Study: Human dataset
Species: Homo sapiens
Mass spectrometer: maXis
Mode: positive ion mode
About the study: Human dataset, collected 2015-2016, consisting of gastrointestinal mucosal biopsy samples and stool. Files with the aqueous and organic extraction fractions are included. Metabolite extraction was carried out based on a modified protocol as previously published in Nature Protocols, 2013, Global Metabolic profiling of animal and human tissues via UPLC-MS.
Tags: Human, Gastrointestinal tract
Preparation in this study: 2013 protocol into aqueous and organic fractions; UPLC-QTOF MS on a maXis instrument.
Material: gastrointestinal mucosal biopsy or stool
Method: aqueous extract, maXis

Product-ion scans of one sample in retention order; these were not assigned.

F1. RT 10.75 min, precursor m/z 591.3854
large (> 20 %) | 591.3833
medium (5–20 %) | 307.2632; 257.8553; 212.9116; 311.1898; 289.0804; 542.3406; 589.4253; 150.9500; 367.9208; 223.1041; 156.9180; 144.0794; 255.2128; 122.0667; 321.2386; 241.9662; 192.0415; 537.1913; 272.8622; 455.0176; 104.0562

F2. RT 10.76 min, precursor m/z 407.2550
large (> 20 %) | 169.0247; 112.9998
medium (5–20 %) | 184.0722; 97.0665; 155.0152; 210.0412; 141.1644; 282.8049; 111.9798; 133.0652; 306.1249; 163.1438; 266.9319; 166.0008; 341.2304; 308.8227; 56.8927; 95.0037; 164.9872; 220.0505; 259.2405; 151.0184

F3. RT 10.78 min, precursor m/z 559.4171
large (> 20 %) | 559.4171
medium (5–20 %) | 307.2623; 309.2754
small (≤ 5 %) | 107.0871; 224.1088; 370.3614; 540.4213; 262.9523; 207.0902; 556.4813; 125.0807; 238.9364; 349.1596; 202.0354; 265.0974; 411.2062; 243.0063; 355.3039; 488.9073; 261.2660; 339.2542; 373.9929

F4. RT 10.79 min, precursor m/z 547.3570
large (> 20 %) | 547.3597
medium (5–20 %) | 307.2671; 195.1364; 240.9551; 494.0008; 545.4160; 374.3783; 285.9532; 471.1694; 239.9502; 225.7694; 166.0844; 376.9394; 509.2087; 518.8439; 267.0034; 95.0831; 209.0802; 211.9238; 226.9746; 254.9322; 437.9821

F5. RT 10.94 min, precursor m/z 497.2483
large (> 20 %) | 497.2476; 465.2219; 169.0203; 156.9587
medium (5–20 %) | 124.9340; 112.9976; 341.2984; 342.2959; 495.2335; 463.2057; 466.2247; 341.0754; 187.0302; 212.9778; 339.2798
small (≤ 5 %) | 135.1128; 285.2638; 174.0745; 414.3139; 259.1627; 104.1084; 159.1406

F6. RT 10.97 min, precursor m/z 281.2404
large (> 20 %) | 119.0829; 133.0971; 147.1138; 109.0988; 107.0824; 149.0190; 121.0980; 105.0671; 161.1295; 97.0989; 150.0209; 149.1290; 245.2212; 95.0831; 123.1144; 93.0676; 151.1080; 163.1440; 175.1413; 135.1134; 91.0522; 189.1585

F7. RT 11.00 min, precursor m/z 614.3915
large (> 20 %) | 334.1552; 335.1604; 278.0955; 295.0931; 277.0858; 275.0654; 238.0620; 332.1395
medium (5–20 %) | 173.9920; 289.0772; 264.0785; 291.0977; 155.9851; 296.0899; 354.1655; 250.0612; 169.9989; 336.1635; 224.0432; 252.0745; 334.2153; 256.0649

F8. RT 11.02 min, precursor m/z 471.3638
large (> 20 %) | 471.3637; 341.3042; 169.0249
medium (5–20 %) | 112.9993; 342.3094; 134.9806
small (≤ 5 %) | 209.0165; 381.2991; 123.1166; 455.2506; 337.2010; 343.3164; 457.2507; 407.7469; 441.2509; 151.0159; 340.9184; 114.0040; 153.0945; 339.2862; 171.0289; 135.1276

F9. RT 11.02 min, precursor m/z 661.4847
large (> 20 %) | 661.4828
medium (5–20 %) | 359.1659; 360.1711; 358.1587
small (≤ 5 %) | 356.1392; 152.0559; 340.1494; 226.0276; 196.0158; 268.0502; 209.0233; 221.0224; 227.0394; 274.0718; 248.0458; 331.1169; 113.0636; 357.2473; 310.1375; 364.2962; 203.0481; 357.1496

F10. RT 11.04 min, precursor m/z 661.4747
large (> 20 %) | 661.4758
medium (5–20 %) | 359.1596; 358.1515; 360.1639; 274.0548
small (≤ 5 %) | 141.9689; 284.1130; 224.0254; 300.1268; 196.0145; 258.0625; 196.1012; 238.0337; 181.9998; 228.0527; 357.1679; 310.1423; 193.0236; 250.0579; 145.1053; 366.7463; 249.0586

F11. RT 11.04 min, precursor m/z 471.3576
large (> 20 %) | 471.3562; 341.3003
medium (5–20 %) | 169.0235; 339.2830; 342.2990; 112.9975; 209.0161; 134.9814; 340.2917; 176.9931
small (≤ 5 %) | 341.3396; 276.1254; 381.2892; 147.1140; 121.1007; 123.1193; 227.9999; 350.8654; 175.1074; 379.2726; 113.9982; 337.2017

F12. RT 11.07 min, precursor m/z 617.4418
large (> 20 %) | 617.4432; 539.9910
medium (5–20 %) | 477.9753; 335.1584; 334.1498; 558.0009; 455.9755; 475.9795; 393.9600; 224.0447; 413.9683; 289.9346; 602.0093; 278.0791; 251.0659; 337.1582; 332.1304; 331.9467; 415.9622; 292.1023; 391.9670; 264.0672

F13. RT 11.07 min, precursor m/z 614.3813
large (> 20 %) | 334.1491; 335.1565; 277.0825; 173.9910; 332.1317; 333.1524; 295.0890; 278.0869; 169.1930; 264.0819
medium (5–20 %) | 175.1270; 224.0403; 292.1081; 269.0852; 241.0379; 337.1569; 254.0568; 330.1303; 343.1870; 235.1447; 237.0461; 557.1497

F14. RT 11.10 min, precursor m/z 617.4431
large (> 20 %) | 617.4437
medium (5–20 %) | 539.9932; 558.0045; 477.9791
small (≤ 5 %) | 125.9887; 335.1540; 333.9391; 557.1518; 475.9799; 275.0613; 393.9567; 331.9460; 274.9303; 413.9601; 224.0411; 349.2926; 415.9576; 274.0435; 519.9962; 204.9740; 333.1339; 334.1500

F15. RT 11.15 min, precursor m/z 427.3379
large (> 20 %) | 427.3379
medium (5–20 %) | 112.9998; 313.2718; 169.0260; 326.2848
small (≤ 5 %) | 314.2715; 209.0111; 258.0755; 141.0699; 241.9786; 153.0256; 132.9780; 156.0924; 202.0240; 263.0682; 201.1237; 211.0131; 268.2943; 163.0245; 198.9870; 226.9146; 261.0474

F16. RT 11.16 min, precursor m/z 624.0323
large (> 20 %) | 622.0287
medium (5–20 %) | 540.0044
small (≤ 5 %) | 477.9867; 558.0154; 393.9679; 475.9921; 455.9845; 624.0322; 331.9514; 415.9722

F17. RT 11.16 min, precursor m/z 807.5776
large (> 20 %) | 184.0730; 807.5771
medium (5–20 %) | 194.9503; 177.1089; 426.1519; 194.1739; 166.0901; 358.1601; 765.4621; 549.3391; 283.1416; 111.0771; 454.2461; 773.5181; 677.9308; 369.1418; 412.3071; 49.0690; 467.3540; 602.3876; 465.2340; 285.2101

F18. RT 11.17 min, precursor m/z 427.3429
large (> 20 %) | 427.3434
medium (5–20 %) | 169.0275; 113.0009; 313.2777; 314.2791; 187.0367
small (≤ 5 %) | 163.9898; 89.9755; 258.9434; 110.9778; 381.2574; 309.0254; 198.0259; 261.0601; 366.0173; 155.9899; 150.1055; 227.0371; 211.0505; 212.9632; 201.0021; 255.1268

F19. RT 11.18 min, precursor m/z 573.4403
large (> 20 %) | 573.4391
small (≤ 5 %) | 237.9630; 146.0971; 301.1441; 371.2000; 319.1963; 420.2203; 436.3870; 420.0248; 101.0740; 227.0641; 343.1280; 276.1653; 411.2874; 500.3495; 181.0360; 478.1819; 229.0633; 431.1912; 432.8976; 442.1863; 113.0036

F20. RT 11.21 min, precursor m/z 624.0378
large (> 20 %) | 622.0355
medium (5–20 %) | 540.0110; 477.9933
small (≤ 5 %) | 558.0225; 475.9975; 393.9724; 455.9905; 413.9813; 624.0414; 415.9755

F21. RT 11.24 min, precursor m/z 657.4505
large (> 20 %) | 657.4532; 351.2267
medium (5–20 %) | 352.2278; 256.7329; 353.2288; 294.1020; 352.2566; 323.1071; 603.0368; 322.3465; 570.4059; 201.1097; 336.8493; 166.0895; 209.1635; 249.1208; 519.2595; 588.4141; 174.0708; 175.1477; 347.1853; 360.1741

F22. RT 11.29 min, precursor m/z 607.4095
large (> 20 %) | 351.2174; 309.2699; 310.1500; 169.9970; 184.0150; 352.2210; 310.2729; 329.1684
medium (5–20 %) | 188.0084; 311.1570; 113.9725; 155.9855; 312.1658; 347.1779; 127.9867; 115.9524; 529.3927; 301.2042; 348.1753; 177.1090; 309.1198; 196.0369

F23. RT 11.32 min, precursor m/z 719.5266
large (> 20 %) | 719.5281
medium (5–20 %) | 184.0750
small (≤ 5 %) | 363.2890; 177.1137; 375.2267; 458.2163; 245.1866; 262.8815; 558.8051; 470.1303; 481.2766; 406.7402; 254.1471; 360.1803; 147.0967; 209.0774; 449.3707; 512.9027; 544.3011; 189.0344; 191.1034; 244.1046

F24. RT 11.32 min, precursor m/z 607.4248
large (> 20 %) | 309.2753; 351.2255; 310.1591; 329.1768; 142.0079; 159.9815; 170.0005; 311.1638; 188.0122; 184.0167; 310.2771; 312.1749; 198.0319; 186.0070; 127.9945; 141.9722
medium (5–20 %) | 133.0870; 256.1665; 352.2283; 113.9759; 301.2045; 327.1585

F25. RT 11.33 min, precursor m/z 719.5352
large (> 20 %) | 719.5358
medium (5–20 %) | 184.0736; 363.2918
small (≤ 5 %) | 201.1291; 381.3083; 360.1780; 365.2975; 375.2271; 267.0878; 463.2090; 125.0711; 188.0213; 189.0065; 147.1033; 582.6397; 170.9904; 241.9754; 676.2996; 158.0949; 241.1457; 460.7910; 622.0534

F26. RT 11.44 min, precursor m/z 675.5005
large (> 20 %) | 675.5012
small (≤ 5 %) | 336.1752; 341.2997; 337.1796; 238.0673; 184.0679; 373.2312; 269.0852; 334.1602; 318.1633; 361.2486; 170.0054; 381.3170; 462.2974; 129.9741; 351.2521; 321.2289; 334.2406; 558.9318; 161.0535; 555.4248; 166.0870

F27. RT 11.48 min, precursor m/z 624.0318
large (> 20 %) | 622.0291
medium (5–20 %) | 540.0049; 477.9880
small (≤ 5 %) | 558.0149; 393.9695; 475.9924; 455.9879; 413.9766; 624.0322

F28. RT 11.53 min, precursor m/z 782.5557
large (> 20 %) | 146.9797; 184.0708; 782.5550; 599.4885; 723.4846; 577.5088; 497.2522
medium (5–20 %) | 600.4929; 724.4842; 597.4792; 498.2612; 578.5172; 185.0724; 725.5071; 780.5499; 576.4933; 601.5019; 481.2635; 441.2344; 166.0629; 721.4681; 722.4672

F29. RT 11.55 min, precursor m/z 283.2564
large (> 20 %) | 121.0980; 149.1293; 135.1133; 107.0828; 111.0774; 97.0975; 177.1615; 139.1075; 109.0987; 93.0683; 123.1124; 191.1750; 136.1230; 97.0629
medium (5–20 %) | 167.1383; 134.0929; 178.1627; 153.1253; 95.0835; 209.1829; 163.1443; 91.0515

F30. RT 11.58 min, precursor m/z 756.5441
large (> 20 %) | 184.0710; 146.9795
medium (5–20 %) | 756.5489; 551.4934; 573.4809; 697.4712; 574.4864; 698.4718; 552.4996; 239.2324
small (≤ 5 %) | 125.0006; 185.0775; 169.1906; 441.2279; 459.2786; 109.0993; 364.2885; 575.4846; 478.3813; 95.0882; 553.5140

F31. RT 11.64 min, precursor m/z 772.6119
large (> 20 %) | 184.0729
medium (5–20 %) | 117.0923; 185.0762; 169.1954; 772.6045; 268.9683; 301.2722; 300.9924; 167.0773; 125.0000; 492.2534; 213.2176; 133.0884; 166.0127
small (≤ 5 %) | 491.1798; 710.5026; 162.1198; 175.1330; 221.1413; 564.5334; 84.8969; 279.1811

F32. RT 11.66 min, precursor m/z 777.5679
large (> 20 %) | 777.5671
medium (5–20 %) | 184.0736
small (≤ 5 %) | 268.9752; 280.9687; 286.9827; 497.2674; 597.4882; 300.9960; 284.9799; 210.9367; 242.9491; 260.9748; 282.9871; 135.1184; 208.1109; 479.3238; 721.4763; 129.1017; 213.0450; 333.1784; 359.1925; 212.9233

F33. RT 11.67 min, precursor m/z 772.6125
large (> 20 %) | 184.0727
medium (5–20 %) | 301.2725; 772.6120; 185.0758; 177.1105; 129.1008; 282.9600; 490.2219; 339.2915; 113.1304; 491.1724; 213.2220; 282.9825; 286.9861; 336.1766; 300.9994; 214.2289; 491.2375; 492.1917
small (≤ 5 %) | 133.0820; 135.0999; 141.1644

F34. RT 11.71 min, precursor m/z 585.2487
large (> 20 %) | 299.1277; 300.1313
medium (5–20 %) | 286.1208
small (≤ 5 %) | 301.1378; 271.1329; 227.1047; 287.1248; 240.1169; 583.2326; 297.1135

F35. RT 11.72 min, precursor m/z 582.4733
large (> 20 %) | 299.1282
medium (5–20 %) | 300.1341; 286.1234; 271.1323
small (≤ 5 %) | 287.1215; 227.1123; 315.2834; 297.1130; 301.1376; 147.0989; 211.0802; 225.0947; 285.1152; 269.0912; 258.2412; 240.1150; 184.8802; 254.1546

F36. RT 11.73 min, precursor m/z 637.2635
large (> 20 %) | 581.2043; 337.0014; 637.2642; 393.0604; 525.1472; 582.2072
medium (5–20 %) | 147.1071; 469.0886; 526.1449; 295.0849; 394.0648; 227.0314; 583.2095; 338.0051
small (≤ 5 %) | 141.0647; 470.0893; 163.0045; 228.0339; 239.0333; 338.1759; 634.4326; 497.2374

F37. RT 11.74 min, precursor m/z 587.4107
large (> 20 %) | 587.4114; 299.1197; 300.1225
medium (5–20 %) | 301.1308; 286.1094
small (≤ 5 %) | 225.0913; 302.1361; 271.1238; 257.1176; 432.1507; 287.1214; 240.1093; 273.2329; 101.9477; 256.1569; 573.0930; 575.5605; 288.1306; 302.2590; 463.5259

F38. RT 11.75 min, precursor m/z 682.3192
large (> 20 %) | 581.2028; 637.2630; 638.2689; 582.2069; 525.1453; 393.0586
medium (5–20 %) | 639.2693; 583.2094; 641.1477; 394.0643; 337.0041; 642.1461; 469.0870; 481.2344; 164.9234; 311.2755; 640.2737; 580.8110; 136.0543; 592.3187; 321.2257; 368.7908

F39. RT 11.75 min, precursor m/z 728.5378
large (> 20 %) | 257.2309; 337.2519; 339.2682; 184.0616; 177.1006; 338.2536; 110.0607; 169.1832; 307.2802; 197.2165; 175.1200; 403.3117; 728.5425; 129.0828; 213.2079; 131.0963; 301.2498; 659.2390
medium (5–20 %) | 350.1935; 393.2665; 589.5060; 235.1368

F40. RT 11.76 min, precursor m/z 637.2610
large (> 20 %) | 581.2023; 393.0586; 337.0002; 525.1423; 582.2048; 637.2587
medium (5–20 %) | 526.1466; 147.1057; 469.0847; 394.0611; 239.0292; 583.2073; 338.0038
small (≤ 5 %) | 163.0025; 295.0943; 189.1476; 161.1194; 260.9734; 395.0649; 527.1495; 283.0925; 450.1167

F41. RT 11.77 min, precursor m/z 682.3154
large (> 20 %) | 637.2592; 582.2061; 581.1998; 525.1431; 638.2626; 393.0581; 394.0586; 639.2710; 311.2731; 336.9993; 301.2573; 682.3134
medium (5–20 %) | 295.0954; 469.0915; 195.1037; 147.1038; 213.0626; 306.9428; 667.2557; 526.1457; 338.1780; 171.9492

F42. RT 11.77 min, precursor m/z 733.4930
large (> 20 %) | 184.0602; 733.4922
small (≤ 5 %) | 185.0640; 124.9898; 339.2619; 186.0645

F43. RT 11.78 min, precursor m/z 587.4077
large (> 20 %) | 299.1175; 587.4084; 300.1198
medium (5–20 %) | 301.1283
small (≤ 5 %) | 455.9689; 133.0745; 225.0879; 286.1088; 475.9516; 302.1289; 166.0783; 212.1189; 271.1289; 557.9816; 292.0797; 584.2303; 585.2371; 151.0594; 199.8409; 557.9261; 183.0652; 189.0871

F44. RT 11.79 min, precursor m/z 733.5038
large (> 20 %) | 184.0636; 733.5041
medium (5–20 %) | 185.0670
small (≤ 5 %) | 124.9926

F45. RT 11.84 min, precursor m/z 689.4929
large (> 20 %) | 689.4933
small (≤ 5 %) | 124.0760; 198.9946; 205.0831; 134.0831; 595.0095; 619.6680; 649.9734; 188.0919; 331.1025; 397.2220; 511.3112; 681.3497; 396.2520; 284.2818; 519.0804; 187.0982; 416.9768; 129.0931; 199.1039; 262.1127; 589.2680

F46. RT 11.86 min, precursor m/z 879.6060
large (> 20 %) | 879.6066
medium (5–20 %) | 184.0696; 305.9692; 217.0900; 643.3289; 767.3303; 593.2700; 124.9966; 186.0800
small (≤ 5 %) | 316.1209; 101.0685; 225.1710; 437.3066; 255.1981; 179.1101; 479.3351; 440.2211; 257.1196; 445.8316; 127.0495; 185.0970; 212.0702

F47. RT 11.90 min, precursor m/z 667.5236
large (> 20 %) | 622.0182; 623.0234
medium (5–20 %) | 133.0827; 540.0010; 354.9540; 288.1104; 213.2197; 166.0896; 169.1915; 258.2666; 455.9837; 631.1545; 206.0387; 289.9420; 464.3870; 495.3115; 99.0413; 138.0901; 139.1432; 205.1978; 481.2693; 135.1025

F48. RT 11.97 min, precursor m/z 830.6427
large (> 20 %) | 184.0701; 213.2181; 257.2375; 133.0847; 165.0947
medium (5–20 %) | 301.2653; 117.0914; 129.0993; 258.2444; 120.0790; 183.1422; 478.3221; 285.2732; 299.2009; 830.6488; 169.1911; 622.0419; 649.5052; 297.1689; 629.5206; 148.0605; 432.1712

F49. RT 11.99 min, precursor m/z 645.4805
large (> 20 %) | 645.4803
medium (5–20 %) | 184.0681
small (≤ 5 %) | 564.2750; 194.1270; 111.0755; 585.4324; 365.2896; 481.2507; 166.0857; 102.0691; 270.8395; 636.6177; 328.8739; 82.0627; 177.1053; 517.8364; 561.1330; 133.9637; 311.1562; 245.2235; 313.8655; 343.9187

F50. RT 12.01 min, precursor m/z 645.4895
large (> 20 %) | 645.4890
small (≤ 5 %) | 157.0102; 250.2516; 166.0896; 557.1544; 552.5775; 485.0121; 157.0650; 392.2589; 576.7748; 335.1733; 144.0723; 286.9821; 317.1185; 323.1680; 129.1031; 361.1126; 611.6932; 493.2727; 367.8142; 499.2596; 531.2098

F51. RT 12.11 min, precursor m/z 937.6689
large (> 20 %) | 937.6705
medium (5–20 %) | 159.0851; 204.0812; 177.1086; 184.0695; 328.1650; 584.9079; 420.1378; 468.2006; 711.7014; 131.0696; 486.5886; 666.6242; 801.4105; 829.3757; 187.1024; 227.0801; 794.7617; 582.1373; 134.0861; 417.3677; 490.1863

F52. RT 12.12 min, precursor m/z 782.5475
large (> 20 %) | 184.0688; 146.9776; 782.5454; 599.4837; 723.4729; 577.5049; 600.4902
medium (5–20 %) | 578.5076; 724.4788; 467.2445; 265.2426
small (≤ 5 %) | 725.4813; 185.0702; 147.9793; 579.5118; 526.3099; 104.1053; 213.2144; 500.2949; 389.2917; 124.9967; 601.4867

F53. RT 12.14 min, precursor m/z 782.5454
large (> 20 %) | 146.9780; 184.0679; 782.5445; 599.4844; 723.4721; 577.5009; 724.4756; 600.4877
medium (5–20 %) | 578.5045; 725.4818; 265.2459; 601.4924; 526.3116
small (≤ 5 %) | 184.1042; 441.2240; 467.2427; 504.3299; 597.4667; 721.4673; 579.5093; 95.0836; 135.1140

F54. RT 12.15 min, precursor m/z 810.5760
large (> 20 %) | 184.0683; 146.9778
medium (5–20 %) | 808.5564; 749.4881; 625.4982; 810.5778; 751.4958; 627.5110; 626.5024; 603.5201; 185.0704; 750.4906
small (≤ 5 %) | 605.5358; 604.5220; 124.9954; 186.0725; 606.5302; 752.5035; 628.5194; 203.1705; 265.2459

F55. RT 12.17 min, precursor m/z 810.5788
large (> 20 %) | 184.0683; 146.9775
medium (5–20 %) | 810.5767; 749.4891; 808.5602; 625.5013; 627.5174; 626.5029
small (≤ 5 %) | 751.5009; 185.0728; 603.5202; 750.4878; 628.5190; 624.4940; 124.9976; 605.5324; 752.5094

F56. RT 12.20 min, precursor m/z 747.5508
large (> 20 %) | 747.5483; 184.0707
medium (5–20 %) | 605.5411; 606.5562
small (≤ 5 %) | 249.2592; 265.2469; 185.0732; 186.0725; 604.5325; 479.3932; 607.5377; 410.1541; 198.1249; 303.1758; 605.6263; 700.3976; 139.0757; 198.0829; 305.0338; 333.7005; 606.3636; 608.7792

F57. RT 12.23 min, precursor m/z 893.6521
large (> 20 %) | 893.6530
medium (5–20 %) | 308.0059; 133.0858; 249.0957
small (≤ 5 %) | 202.7933; 307.3469; 169.0279; 189.0917; 303.9828; 556.0780; 110.0738; 430.3900; 162.0995; 265.2620; 563.7920; 327.3263; 300.1584; 539.2390; 130.1041; 241.0858; 375.2086; 459.3401

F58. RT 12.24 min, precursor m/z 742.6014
large (> 20 %) | 184.0724
medium (5–20 %) | 605.5458; 603.5321; 301.2752; 605.6060; 144.0735; 169.1908; 175.1306; 241.2495; 742.6124; 127.1443; 133.0850; 382.2956; 327.2580; 365.1960
small (≤ 5 %) | 302.2697; 170.1997; 267.2655; 460.2906; 683.4980; 85.0876; 443.2576

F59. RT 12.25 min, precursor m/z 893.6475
large (> 20 %) | 893.6472
medium (5–20 %) | 576.3087; 305.9798; 759.4044; 136.0713; 169.0231; 215.1381; 468.4095; 110.0702; 241.0753; 155.0107; 430.2434; 151.0787; 170.1998; 350.2654
small (≤ 5 %) | 184.0709; 210.1208; 670.4077; 164.1067; 294.0888; 540.8159; 121.0995

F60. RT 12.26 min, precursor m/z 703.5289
large (> 20 %) | 703.5284; 184.0717
medium (5–20 %) | 338.1900; 339.1902; 198.0350; 375.2188; 364.2625; 135.1131; 184.0168; 339.2903; 177.1095; 212.0478; 129.9697; 102.0659; 313.2692; 374.2216; 127.9816
small (≤ 5 %) | 340.2853; 153.9903; 166.0835; 622.3997; 296.1729

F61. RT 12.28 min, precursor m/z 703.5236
large (> 20 %) | 703.5241; 184.0701
medium (5–20 %) | 338.1830; 339.2815; 144.0706; 185.0820
small (≤ 5 %) | 370.1696; 250.2466; 220.1660; 336.1635; 435.2316; 169.9958; 268.1102; 340.2039; 185.1144; 233.1556; 504.4711; 564.5204; 357.2063; 632.2933; 339.1870; 356.2054

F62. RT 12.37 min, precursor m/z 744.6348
large (> 20 %) | 184.0840; 605.5813
medium (5–20 %) | 185.0888; 265.2640; 606.5909; 308.3116; 341.3284; 744.6274; 267.2872
small (≤ 5 %) | 339.3137; 257.2617; 247.2570; 95.0947; 149.1432; 238.1005; 420.3879; 603.5693; 169.2037; 349.2032; 665.3353; 158.1152; 310.2896

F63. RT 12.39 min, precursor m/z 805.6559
large (> 20 %) | 805.6546; 184.0850
medium (5–20 %) | 146.9895; 625.5563; 185.0899; 205.1528; 661.6553; 207.1965; 749.5706; 113.0052; 464.2126
small (≤ 5 %) | 478.3606; 261.1496; 387.2516; 445.3114; 643.4209; 306.1954; 168.0026; 667.6274; 796.5367; 165.0781; 427.2549
